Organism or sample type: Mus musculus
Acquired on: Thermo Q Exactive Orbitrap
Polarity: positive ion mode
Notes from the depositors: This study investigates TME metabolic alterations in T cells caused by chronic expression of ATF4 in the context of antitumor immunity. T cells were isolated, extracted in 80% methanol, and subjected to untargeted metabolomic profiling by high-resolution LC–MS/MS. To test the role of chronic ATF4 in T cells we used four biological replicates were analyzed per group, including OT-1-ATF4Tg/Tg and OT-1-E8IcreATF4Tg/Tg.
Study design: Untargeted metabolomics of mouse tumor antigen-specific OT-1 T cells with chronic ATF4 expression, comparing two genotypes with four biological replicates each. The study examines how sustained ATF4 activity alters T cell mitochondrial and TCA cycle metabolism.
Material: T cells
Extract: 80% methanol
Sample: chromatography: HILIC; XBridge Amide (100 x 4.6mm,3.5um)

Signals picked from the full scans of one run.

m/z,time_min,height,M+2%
154.0609,16.05,2.4e4,-
182.0810,16.08,1.2e5,-
337.1711,16.08,3.1e4,-
230.1859,16.08,2.9e4,-
144.9818,16.08,2.7e4,-
219.1336,16.08,2.4e4,-
60.0446,16.10,6.8e5,-
157.1930,16.10,3.4e4,-
168.1131,16.10,2.5e4,-
255.2428,16.16,8.0e4,-
133.0791,16.16,5.1e4,-
173.0784,16.16,3.3e4,-
216.8803,16.16,2.5e4,-
220.1329,16.19,3.1e4,-
143.0814,16.22,9.9e4,-
315.2382,16.24,3.1e4,-
206.0271,16.24,2.5e4,-
122.0714,16.24,2.4e4,-
229.1180,16.24,2.4e4,-
132.1244,16.27,3.3e4,-
132.0610,16.30,4.4e4,-
160.1160,16.30,2.7e4,-
132.1115,16.33,9.2e4,-
171.0762,16.33,3.9e4,-
165.1384,16.33,2.5e4,-
88.0757,16.36,4.8e5,-
146.1712,16.36,4.6e4,-
133.1103,16.36,3.1e4,-
175.1311,16.36,2.7e4,-
118.0944,16.36,2.6e4,-
214.1434,16.36,2.5e4,-
231.1700,16.39,8.0e4,-
245.1280,16.39,6.3e4,-
137.0648,16.39,2.9e4,-
215.1388,16.41,1.1e5,-
132.0796,16.41,4.3e4,-
118.1006,16.41,3.2e4,-
230.1492,16.41,2.8e4,-
132.0769,16.41,2.5e4,-
60.0575,16.41,2.5e4,-
